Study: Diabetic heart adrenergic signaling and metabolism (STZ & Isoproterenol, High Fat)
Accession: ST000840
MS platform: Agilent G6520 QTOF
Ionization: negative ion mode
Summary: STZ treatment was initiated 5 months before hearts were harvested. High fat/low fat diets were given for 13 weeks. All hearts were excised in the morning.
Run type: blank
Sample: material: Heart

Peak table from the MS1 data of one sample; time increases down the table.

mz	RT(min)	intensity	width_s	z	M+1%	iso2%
451.359	27.05	4.0e3	28	1	32	-
567.440	27.05	2.6e3	26	1	40	-
494.950	27.05	1.7e3	9	-	-	-
517.370	27.05	1.5e3	27	-	-	-
475.358	27.07	4.5e3	23	-	-	-
430.956	27.07	3.6e3	9	-	-	-
519.384	27.07	2.4e3	53	-	-	-
407.258	27.09	1.7e3	27	-	-	-
594.459	27.10	5.7e3	25	-	-	-
194.901	27.10	3.5e3	24	-	-	-
675.388	27.10	1.6e3	27	-	-	-
521.400	27.12	6.5e3	36	-	-	-
480.950	27.12	2.4e3	9	-	-	-
481.216	27.12	2.0e3	14	1	34	-
544.945	27.12	1.8e3	10	-	-	-
297.229	27.14	2.5e3	39	-	-	-
529.405	27.15	5.3e3	30	1	39	-
477.374	27.15	3.5e3	35	-	-	-
519.090	27.17	5.6e3	23	-	-	-
453.375	27.17	1.8e3	36	1	35	-
677.393	27.17	1.4e3	8	1	45	-
547.414	27.19	3.3e3	30	-	-	-
521.087	27.20	3.3e3	23	1	36	27
571.416	27.20	1.5e3	33	-	-	-
467.107	27.22	1.8e3	11	-	-	-
435.239	27.22	1.5e3	9	-	-	-
504.393	27.24	2.4e3	44	-	-	-
227.190	27.25	4.5e3	9	1	16	-
520.091	27.25	2.4e3	22	-	-	-
309.157	27.25	1.8e3	8	-	-	-
589.434	27.25	1.6e3	28	-	-	-
592.444	27.32	2.0e3	49	-	-	-
459.241	27.32	1.5e3	9	1	41	-
311.154	27.34	5.0e3	8	1	22	-
359.102	27.34	2.4e3	15	1	36	-
279.219	27.35	4.1e3	20	1	20	-
241.205	27.35	3.2e3	10	1	21	-
462.188	27.35	2.3e3	10	-	-	-
293.165	27.37	4.9e3	9	-	-	-
543.079	27.39	3.4e3	19	1	47	42
408.141	27.39	1.9e3	18	-	-	-
556.303	27.40	5.4e3	11	1	43	17
325.169	27.42	5.3e3	11	-	-	-
615.223	27.42	4.2e3	25	1	49	-
427.121	27.42	2.7e3	13	1	36	-
530.281	27.42	2.2e3	11	1	35	43
554.322	27.42	2.1e3	13	-	-	-
337.189	27.45	1.6e3	9	-	-	-
391.268	27.49	1.7e3	12	-	-	-
307.181	27.49	1.6e3	14	-	-	-
339.185	27.50	2.5e3	10	1	35	-
433.274	27.52	1.6e3	35	-	-	-
591.441	27.54	4.2e3	53	-	-	-
532.424	27.54	1.5e3	62	-	-	-
396.023	27.55	3.3e3	12	1	22	-
269.235	27.55	1.8e3	13	-	-	-
435.236	27.59	3.6e3	24	1	29	-
278.212	27.59	3.0e3	35	2	36	-
531.420	27.65	3.5e3	70	-	-	-
833.488	27.65	2.1e3	40	-	-	-
291.071	27.65	1.8e3	107	-	-	-
505.405	27.67	2.8e3	57	-	-	-
584.335	27.68	2.6e3	14	1	39	-
637.356	27.70	2.3e3	45	1	37	79
581.483	27.70	1.6e3	22	-	-	-
437.249	27.70	1.5e3	12	1	29	-
479.157	27.78	3.2e3	21	1	38	-
515.131	27.83	4.4e3	16	1	42	56
659.174	27.83	1.6e3	18	-	-	-
580.478	27.85	2.8e3	63	-	-	-
816.542	27.85	2.2e3	27	-	-	-
581.487	27.90	2.0e3	48	-	-	-
884.507	27.90	1.5e3	61	-	-	-
883.503	27.95	2.6e3	59	-	-	-
194.898	28.02	4.2e3	93	-	-	-
808.536	28.07	1.6e3	101	-	-	-
551.445	28.12	4.1e3	99	-	-	-
860.506	28.12	3.9e3	60	1	38	-
332.255	28.13	1.8e3	58	-	-	-
818.559	28.17	2.9e3	110	-	-	-
552.449	28.18	1.6e3	96	-	-	-
567.441	28.20	2.3e3	72	-	-	-
870.557	28.22	6.1e3	110	-	-	-
740.494	28.22	1.8e3	116	-	-	-
794.526	28.23	2.1e3	127	-	-	-
868.574	28.25	2.9e3	103	-	-	-
589.149	28.30	1.5e3	11	1	49	-
869.574	28.33	1.7e3	97	-	-	-
872.546	28.36	1.9e3	40	-	-	-
331.252	28.41	6.2e3	61	-	-	-
681.131	28.41	1.6e3	25	1	58	-
758.508	28.43	1.6e3	56	-	-	-
391.271	28.50	4.1e3	59	-	-	-
871.545	28.51	4.4e3	79	-	-	-
367.227	28.51	2.2e3	46	-	-	-
405.137	28.53	1.9e3	11	-	-	-
343.976	28.58	1.7e3	8	-	-	-
533.435	28.60	1.8e3	97	-	-	-
723.484	28.63	3.5e3	97	-	-	-
872.536	28.68	2.1e3	36	1	36	-
724.495	28.73	1.6e3	45	-	-	-
695.149	28.83	3.4e3	33	1	64	60
569.455	28.91	2.4e3	74	-	-	-
849.564	28.91	1.7e3	172	-	-	-
709.202	28.99	2.0e3	26	1	59	65
758.494	29.03	2.2e3	39	-	-	-
809.506	29.08	1.8e3	18	-	-	-
848.562	29.09	5.8e3	174	-	-	-
194.899	29.13	2.6e3	13	-	-	-
748.500	29.18	5.0e3	88	-	-	-
817.561	29.19	2.6e3	111	-	-	-
758.487	29.19	2.1e3	77	-	-	-
724.504	29.19	1.7e3	12	-	-	-
721.453	29.21	3.7e3	157	-	-	-
785.555	29.23	4.1e3	138	-	-	-
265.135	29.26	1.4e3	37	-	-	-
561.465	29.28	4.0e3	112	-	-	-
749.500	29.28	3.1e3	82	-	-	-
816.545	29.31	4.7e3	155	-	-	-
519.090	29.33	1.8e3	215	-	-	-
329.273	29.36	2.8e3	81	-	-	-
809.494	29.36	2.3e3	42	-	-	-
700.478	29.38	2.6e3	168	1	44	-
724.515	29.39	1.9e3	21	-	-	-
770.541	29.41	2.4e3	156	-	-	-
194.900	29.41	2.0e3	6	-	-	-
562.470	29.41	1.8e3	89	1	31	-
910.521	29.44	3.4e3	40	-	-	-
871.574	29.48	1.9e3	14	-	-	-
389.292	29.51	1.9e3	77	-	-	-
727.497	29.56	2.2e3	150	1	44	-
699.478	29.58	4.8e3	172	-	-	-
823.535	29.61	2.9e3	159	-	-	-
871.589	29.64	1.5e3	9	-	-	-
817.581	29.66	2.4e3	48	-	-	-
754.511	29.66	2.2e3	138	-	-	-
837.511	29.67	2.4e3	51	-	-	-
831.255	29.89	5.4e3	52	1	51	-
672.509	29.91	2.9e3	110	-	-	-
818.580	29.92	1.6e3	11	-	-	-
793.281	29.94	3.1e3	35	1	70	-
830.259	29.97	5.3e3	56	-	-	-
283.250	30.02	2.2e3	249	-	-	-
255.220	30.07	3.1e3	93	-	-	-
673.509	30.07	1.5e3	97	-	-	-
291.108	30.09	1.7e3	9	-	-	-
870.593	30.11	1.7e3	17	-	-	-
584.238	30.11	1.5e3	34	-	-	-
818.563	30.12	1.5e3	9	-	-	-
911.530	30.14	2.1e3	98	-	-	-
792.526	30.17	3.0e3	63	-	-	-
583.234	30.21	3.1e3	42	-	-	-
793.553	30.24	2.2e3	95	-	-	-
818.569	30.30	1.7e3	38	-	-	-
699.510	30.64	3.2e3	54	-	-	-
869.642	30.80	3.2e3	73	-	-	-
864.528	30.80	1.5e3	67	1	37	-
863.525	30.90	5.5e3	70	-	-	-
819.586	30.92	3.6e3	173	-	-	-
194.900	30.98	1.6e3	18	-	-	-
698.520	31.07	5.0e3	93	-	-	-
806.552	31.12	1.8e3	61	-	-	-
194.898	31.13	1.8e3	13	-	-	-
843.623	31.15	3.3e3	75	-	-	-
780.538	31.25	1.6e3	109	-	-	-
806.556	31.33	2.0e3	38	-	-	-
194.902	31.37	1.6e3	9	-	-	-
790.510	31.47	2.5e3	59	-	-	-
871.609	31.50	5.3e3	132	-	-	-
834.562	31.52	1.6e3	85	-	-	-
810.564	31.63	2.4e3	91	-	-	-
747.472	31.66	1.7e3	59	-	-	-
854.585	31.66	1.6e3	102	1	58	-
752.508	31.70	1.7e3	92	-	-	-
247.036	31.70	1.5e3	74	-	-	-
832.576	31.71	1.8e3	117	-	-	-
248.961	31.73	1.5e3	174	-	-	-
857.583	31.73	1.5e3	46	-	-	-
874.578	31.75	2.4e3	83	-	-	-
830.560	31.75	1.9e3	78	-	-	-
751.504	31.80	2.5e3	59	-	-	-
856.578	31.83	2.3e3	83	-	-	-
1024.328	31.96	1.6e3	102	-	-	-
849.545	31.98	2.1e3	76	-	-	-
889.540	32.01	2.8e3	76	-	-	-
1023.326	32.03	1.8e3	118	-	-	-
194.898	32.08	2.4e3	49	-	-	-
1025.325	32.08	1.6e3	102	-	-	-
716.497	32.23	2.3e3	65	1	51	-
768.520	32.63	2.0e3	92	-	-	-
768.515	32.68	1.9e3	13	-	-	-
767.515	32.74	6.1e3	85	-	-	-
331.253	32.99	1.8e3	121	-	-	-
842.537	33.09	2.3e3	56	-	-	-
775.520	33.11	2.1e3	86	-	-	-
793.519	33.24	1.6e3	58	-	-	-
792.518	33.39	3.1e3	60	-	-	-
834.588	33.39	1.5e3	49	-	-	-
818.530	33.41	4.7e3	59	-	-	-
774.516	33.41	3.3e3	80	-	-	-
